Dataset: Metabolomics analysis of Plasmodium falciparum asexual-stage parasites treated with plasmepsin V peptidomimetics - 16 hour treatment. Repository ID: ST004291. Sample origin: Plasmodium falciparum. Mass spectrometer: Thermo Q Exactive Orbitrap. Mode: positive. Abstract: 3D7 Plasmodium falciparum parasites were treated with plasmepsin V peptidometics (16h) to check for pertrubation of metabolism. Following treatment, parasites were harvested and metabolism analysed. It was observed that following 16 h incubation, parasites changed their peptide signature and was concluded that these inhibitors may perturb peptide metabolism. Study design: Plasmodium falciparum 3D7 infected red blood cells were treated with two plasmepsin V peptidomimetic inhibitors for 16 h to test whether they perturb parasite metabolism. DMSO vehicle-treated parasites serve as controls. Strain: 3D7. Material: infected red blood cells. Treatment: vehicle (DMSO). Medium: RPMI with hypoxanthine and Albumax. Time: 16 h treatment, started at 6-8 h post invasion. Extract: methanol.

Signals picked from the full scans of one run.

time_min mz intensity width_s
15.76 739.655 5.8e4 18
15.76 788.628 3.4e4 9
15.78 96.928 2.0e5 5
15.78 776.611 1.6e5 52
15.78 678.654 1.2e5 47
15.78 414.742 9.9e4 52
15.78 658.677 6.3e4 18
15.78 940.564 6.3e4 14
15.79 309.058 1.9e5 14
15.79 927.548 5.7e4 11
15.79 227.152 4.6e4 16
15.79 212.074 4.5e4 35
15.79 360.739 3.9e4 7
15.81 333.146 9.7e4 114
15.81 340.203 6.6e4 31
15.81 976.522 6.5e4 12
15.81 726.633 5.1e4 10
15.81 614.662 5.1e4 13
15.81 130.966 5.1e4 5
15.81 826.591 4.7e4 18
15.81 302.899 4.4e4 8
15.81 209.069 4.4e4 9
15.81 265.886 4.2e4 7
15.82 336.104 6.2e4 9
15.82 140.917 4.8e4 14
15.84 128.070 3.9e4 12
15.84 845.573 3.8e4 7
15.86 695.641 6.2e4 4
15.86 1014.489 4.8e4 6
15.86 645.658 4.6e4 22
15.86 340.177 3.7e4 8
15.86 644.665 3.3e4 4
15.87 812.587 6.9e4 9
15.87 218.110 5.4e4 33
15.87 912.544 4.9e4 7
15.87 664.641 4.2e4 5
15.87 652.627 3.6e4 8
15.89 712.632 8.2e4 10
15.89 850.546 7.1e4 4
15.89 914.528 5.0e4 22
15.89 650.636 4.7e4 8
15.89 352.762 3.6e4 15
15.90 388.719 7.4e4 13
15.90 750.592 6.7e4 7
15.90 612.676 6.5e4 8
15.90 308.772 5.0e4 6
15.90 302.565 4.9e4 20
15.90 450.719 4.8e4 8
15.92 96.928 1.2e5 45
15.92 198.923 1.1e5 75
15.92 550.677 6.0e4 8
15.92 788.556 5.3e4 7
15.92 378.715 5.3e4 7
15.92 177.091 4.3e4 13
15.92 245.978 3.9e4 7
15.94 265.131 2.0e5 89
15.94 243.980 1.7e5 80
15.94 288.007 1.5e5 83
15.94 252.805 1.0e5 34
15.94 319.072 4.4e4 11
15.94 687.607 4.0e4 5
15.94 624.620 4.0e4 7
15.94 268.818 3.8e4 10
15.94 600.660 3.4e4 6
15.94 290.004 3.3e4 5
15.95 312.808 1.2e5 38
15.95 306.774 1.0e5 54
15.95 340.302 8.7e4 12
15.95 340.332 8.3e4 9
15.95 412.764 8.1e4 64
15.95 453.409 6.4e4 8
15.95 227.215 5.6e4 10
15.95 298.993 5.2e4 13
15.95 243.026 4.7e4 12
15.95 212.131 4.5e4 11
15.95 299.712 4.1e4 23
15.95 453.258 3.7e4 5
15.97 350.763 7.6e4 66
15.97 860.505 5.4e4 14
15.97 342.265 3.9e4 15
15.98 214.850 2.0e5 19
15.98 582.694 9.4e4 10
15.98 453.277 6.7e4 378
15.98 227.152 4.8e4 15
15.98 858.517 4.4e4 11
15.98 340.718 4.0e4 12
15.98 720.606 3.9e4 3
15.98 660.594 3.8e4 10
15.98 698.545 3.7e4 23
15.98 826.522 3.4e4 10
16.00 312.827 1.0e5 12
16.00 680.669 5.4e4 10
16.00 896.482 4.8e4 9
16.00 486.717 4.3e4 8
16.00 654.623 3.4e4 6
16.00 796.529 3.4e4 6
16.02 446.761 1.9e5 12
16.02 272.873 8.9e4 11
16.02 620.649 8.3e4 12
16.02 622.629 8.0e4 13
